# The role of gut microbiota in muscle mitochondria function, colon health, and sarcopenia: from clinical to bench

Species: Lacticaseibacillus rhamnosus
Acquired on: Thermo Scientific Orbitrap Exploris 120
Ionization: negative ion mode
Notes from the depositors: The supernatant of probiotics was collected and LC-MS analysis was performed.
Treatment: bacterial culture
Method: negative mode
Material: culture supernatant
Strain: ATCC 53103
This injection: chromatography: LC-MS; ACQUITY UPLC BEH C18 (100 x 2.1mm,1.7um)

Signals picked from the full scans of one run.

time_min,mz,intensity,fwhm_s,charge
3.11,436.9,1.3e5,4,-
3.11,886.8,1.0e5,3,-
3.11,676.9,8.2e4,3,-
3.12,228.1,7.2e5,6,-
3.12,686.8,7.1e5,4,-
3.12,267.1,7.0e5,3,-
3.12,310.9,6.1e5,4,-
3.12,588.8,4.6e5,5,-
3.12,784.8,4.4e5,5,1
3.12,688.8,3.6e5,4,-
3.12,598.3,2.4e5,5,-
3.12,980.7,2.2e5,4,-
3.12,590.8,2.0e5,4,-
3.13,548.0,2.8e5,2,-
3.13,309.1,2.3e5,3,-
3.13,812.4,1.7e5,4,-
3.13,312.9,1.6e5,4,-
3.13,477.1,1.3e5,3,-
3.13,247.1,1.1e5,3,-
3.13,447.1,1.0e5,3,-
3.13,641.1,5.0e4,15,-
3.15,345.1,5.1e5,3,-
3.15,499.3,1.1e5,5,-
3.15,405.2,9.5e4,2,-
3.15,335.0,8.3e4,2,-
3.15,271.2,4.1e4,11,-
3.16,594.3,1.2e6,3,1
3.16,199.1,1.1e6,3,-
3.16,239.1,8.7e5,3,-
3.16,160.1,8.0e5,3,-
3.16,283.1,4.1e5,3,-
3.16,275.1,3.6e5,3,-
3.16,365.2,3.1e5,3,-
3.16,307.1,2.1e5,2,-
3.16,294.1,2.0e5,5,-
3.16,268.1,1.9e5,3,-
3.16,284.1,1.8e5,4,-
3.16,669.4,1.6e5,4,-
3.16,294.9,1.4e5,6,-
3.16,392.9,1.3e5,6,-
3.16,386.2,1.3e5,3,-
3.16,224.2,1.0e5,4,-
3.16,475.2,8.7e4,3,-
3.16,373.2,8.4e4,3,-
3.16,568.3,5.7e4,4,-
3.16,139.1,4.4e4,8,-
3.16,394.9,4.2e4,5,-
3.16,381.2,4.1e4,4,-
3.17,469.2,7.9e5,3,1
3.17,584.3,6.4e5,3,1
3.17,487.3,3.5e5,4,1
3.17,390.1,3.2e5,7,-
3.17,610.3,3.2e5,3,1
3.17,610.8,3.1e5,3,-
3.17,339.0,2.9e5,9,-
3.17,367.1,2.9e5,3,-
3.17,426.2,2.8e5,3,-
3.17,299.1,2.5e5,3,-
3.17,375.2,2.4e5,5,-
3.17,457.2,2.2e5,3,-
3.17,393.2,1.4e5,6,-
3.17,435.2,1.4e5,3,-
3.17,150.0,1.3e5,5,-
3.17,169.1,1.1e5,13,-
3.17,416.2,1.1e5,7,-
3.17,528.3,8.6e4,3,-
3.17,279.0,8.4e4,3,-
3.17,166.1,8.4e4,7,-
3.17,108.0,6.8e4,16,-
3.17,321.0,6.7e4,11,-
3.17,377.0,6.1e4,6,-
3.17,425.2,4.3e4,3,-
3.17,395.1,3.7e4,5,-
3.18,349.2,1.0e6,5,1
3.18,580.3,8.8e5,4,1
3.18,133.1,5.5e5,3,-
3.18,331.2,2.7e5,9,1
3.18,152.0,2.3e5,5,-
3.18,452.3,7.3e4,3,-
3.18,223.1,7.3e4,4,-
3.18,211.1,7.1e4,7,-
3.18,633.3,6.2e4,3,-
3.19,506.2,1.1e6,3,1
3.19,196.1,9.2e5,3,1
3.19,343.1,6.6e5,3,-
3.19,341.2,3.6e5,5,-
3.19,770.4,2.4e5,4,1
3.19,389.2,1.6e5,3,-
3.19,371.2,1.2e5,7,-
3.19,318.1,1.1e5,5,-
3.19,392.2,6.9e4,4,-
3.19,632.3,5.9e4,3,-
3.19,625.3,4.1e4,4,-
3.19,492.9,2.7e4,3,-
3.20,214.1,1.4e6,3,-
3.20,462.2,1.2e6,3,1
3.20,672.3,9.3e5,5,1
3.20,301.2,8.8e5,4,1
3.20,228.1,8.1e5,2,-
3.20,230.1,6.0e5,5,-
3.20,500.2,3.8e5,3,-
3.20,329.1,3.3e5,5,-
3.20,313.1,2.9e5,3,-
3.20,560.8,2.8e5,4,-
3.20,198.1,2.8e5,3,-
3.20,513.3,2.5e5,4,1
3.20,671.3,2.5e5,2,-
3.20,190.1,1.9e5,3,-
3.20,100.0,1.8e5,9,-
3.20,561.3,1.7e5,3,1
3.20,232.1,1.3e5,13,-
3.20,154.1,1.0e5,4,-
3.20,309.2,8.2e4,5,-
3.20,438.2,6.6e4,15,-
3.20,370.2,4.9e4,4,-
3.20,138.1,4.2e4,14,-
3.21,219.1,6.8e5,3,-
3.21,163.1,6.8e5,3,-
3.21,256.1,6.1e5,4,-
3.21,420.2,4.4e5,5,1
3.21,655.3,3.2e5,7,-
3.21,601.3,2.0e5,7,1
3.21,288.1,1.6e5,3,-
3.21,290.1,1.6e5,4,-
3.21,81.0,1.4e5,3,-
3.21,473.2,1.4e5,12,-
3.21,402.1,1.2e5,8,-
3.21,879.4,1.0e5,4,1
3.21,532.2,9.3e4,4,-
3.21,491.2,8.9e4,5,1
3.21,544.3,8.7e4,5,-
3.21,780.4,8.1e4,5,-
3.21,273.1,8.0e4,5,-
3.21,361.2,8.0e4,5,-
3.21,558.3,6.3e4,5,-
3.21,560.2,4.0e4,3,-
3.21,104.0,2.8e4,5,-
3.23,596.3,1.2e6,3,1
3.23,439.2,1.1e6,3,1
3.23,477.2,9.9e5,2,1
3.23,453.2,7.6e5,3,1
3.23,379.2,7.5e5,11,1
3.23,726.4,7.2e5,3,-
3.23,242.0,7.1e5,3,-
3.23,213.1,6.0e5,3,-
3.23,749.4,6.0e5,5,1
3.23,377.1,4.9e5,3,-
3.23,582.3,4.8e5,4,1
3.23,366.1,4.1e5,3,-
3.23,467.2,2.7e5,3,-
3.23,432.2,2.5e5,3,1
3.23,285.1,2.0e5,3,-
3.23,401.1,1.8e5,3,-
3.23,483.2,1.7e5,3,-
3.23,409.2,1.5e5,3,-
3.23,212.1,1.4e5,3,-
3.23,546.2,1.3e5,2,-
3.23,681.4,1.3e5,3,-
3.23,461.1,1.1e5,3,-
3.23,569.3,9.9e4,5,-
3.23,110.0,9.1e4,16,-
3.23,534.2,7.8e4,3,-
3.23,630.3,7.7e4,3,-
3.23,497.2,6.0e4,5,-
3.23,475.2,5.8e4,9,-
3.23,541.3,5.8e4,4,-
3.23,411.2,5.5e4,7,-
3.23,545.3,5.2e4,7,-
3.23,783.4,4.9e4,3,-
3.23,319.1,3.4e4,13,-
3.24,576.3,9.2e5,3,1
3.24,155.0,7.8e5,3,-
3.24,193.1,6.3e5,3,1
3.24,519.2,5.2e5,3,-
3.24,102.1,4.4e5,4,-
3.24,651.3,3.4e5,3,1
3.24,450.2,2.2e5,9,1
3.24,204.1,1.6e5,3,-
3.24,391.2,1.3e5,5,-
3.24,123.1,1.0e5,10,-
3.24,234.1,1.0e5,5,-
3.24,404.2,7.9e4,7,-
3.24,241.2,3.6e4,9,-
3.25,502.2,9.3e5,3,1
3.25,275.1,6.5e5,3,-
3.25,298.1,2.7e5,6,1
3.25,227.1,2.4e5,3,-
3.25,372.2,2.3e5,5,-
3.25,402.2,1.4e5,6,-
3.25,564.3,1.4e5,3,-
3.25,342.0,1.2e5,5,-
3.25,122.0,1.2e5,19,-
3.25,553.3,5.0e4,9,-
3.25,510.3,2.6e4,5,-
3.26,260.1,1.2e6,3,1
3.26,442.2,3.8e5,5,1
3.26,395.2,3.6e5,3,-
3.26,235.1,3.1e5,4,-
3.26,382.0,2.6e5,2,-
3.26,449.7,1.0e5,3,-
